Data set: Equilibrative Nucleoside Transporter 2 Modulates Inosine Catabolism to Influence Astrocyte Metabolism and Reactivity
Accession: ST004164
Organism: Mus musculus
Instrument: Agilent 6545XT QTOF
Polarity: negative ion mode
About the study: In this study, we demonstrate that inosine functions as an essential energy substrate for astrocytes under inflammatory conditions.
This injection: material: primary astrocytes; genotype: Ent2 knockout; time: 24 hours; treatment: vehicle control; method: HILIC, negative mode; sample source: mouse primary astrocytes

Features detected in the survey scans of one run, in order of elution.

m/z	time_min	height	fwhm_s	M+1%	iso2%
126.9	12.02	3.7e2	3	-	-
617.4	12.05	3.3e2	3	-	-
462.7	12.08	3.2e2	7	-	-
717.1	12.08	2.6e2	9	-	-
73.0	12.11	2.9e2	4	-	-
468.7	12.15	3.1e2	6	-	-
80.9	12.17	2.6e2	5	-	-
617.4	12.18	2.5e2	3	-	-
462.8	12.20	2.7e2	4	-	-
120.0	12.29	3.5e2	11	-	-
73.0	12.30	3.7e2	11	-	-
99.0	12.30	2.6e2	4	-	-
126.9	12.30	3.4e2	14	-	-
469.1	12.33	3.6e2	5	-	-
617.1	12.40	2.7e2	4	-	-
80.9	12.43	2.8e2	4	-	-
508.6	12.44	3.1e2	6	-	-
78.9	12.45	2.5e2	5	-	-
120.0	12.54	3.0e2	4	-	-
131.0	12.57	3.0e2	4	-	-
194.9	12.62	3.6e2	9	-	-
131.0	12.69	2.8e2	5	-	-
136.9	12.70	3.2e2	10	-	-
231.0	12.70	3.2e2	14	-	-
477.4	12.70	3.0e2	3	-	-
78.9	12.74	2.8e2	4	-	-
516.6	12.77	3.6e2	14	-	-
283.3	12.79	2.8e2	3	-	-
69.0	12.83	3.1e2	6	-	-
484.1	12.89	3.9e2	6	-	-
416.1	12.89	2.6e2	5	-	-
516.6	12.96	3.0e2	5	-	-
483.4	12.97	3.5e2	9	-	-
231.0	12.98	3.6e2	4	-	-
281.0	13.03	2.7e2	6	-	-
416.1	13.03	2.6e2	4	-	-
484.1	13.04	3.0e2	4	-	-
69.0	13.08	3.4e2	12	-	-
516.6	13.14	3.4e2	5	-	-
484.1	13.19	2.2e2	4	-	-
435.1	13.22	3.2e2	11	-	-
136.9	13.28	3.3e2	5	-	-
483.4	13.29	3.3e2	12	-	-
189.0	13.32	3.5e2	14	-	-
483.7	13.42	2.6e2	3	-	-
477.7	13.49	3.4e2	6	-	-
231.0	13.60	3.4e2	20	-	-
189.0	13.62	2.9e2	5	-	-
113.0	13.69	3.2e2	6	-	-
281.0	13.74	2.6e2	3	-	-
283.3	13.76	2.9e2	4	-	-
69.0	13.90	3.8e2	45	-	-
121.0	13.93	3.5e2	8	-	-
283.3	13.94	2.7e2	3	-	-
231.0	13.96	3.6e2	16	-	-
231.0	14.13	3.7e2	8	-	-
121.0	14.13	2.3e2	7	-	-
113.0	14.14	3.1e2	6	-	-
197.0	14.19	3.4e2	13	-	-
131.0	14.21	3.3e2	9	-	-
231.0	14.33	3.1e2	3	-	-
197.0	14.56	3.8e2	19	-	-
131.0	14.56	3.0e2	16	-	-
231.0	14.63	3.5e2	19	-	-
231.0	14.91	3.8e2	7	-	-
131.0	14.95	2.8e2	5	-	-
69.0	15.00	3.5e2	6	-	-
121.0	15.17	2.8e2	5	-	-
69.0	15.18	3.5e2	9	-	-
131.0	15.19	3.1e2	6	-	-
131.0	15.34	2.8e2	2	-	-
69.0	15.36	3.6e2	22	-	-
157.0	15.47	3.6e2	87	-	-
131.0	15.49	2.5e2	4	-	-
131.0	15.62	3.3e2	15	-	-
73.0	15.69	3.7e2	16	-	-
157.0	15.77	2.8e2	7	-	-
87.0	15.82	2.6e2	3	-	-
131.0	15.90	3.8e2	8	-	-
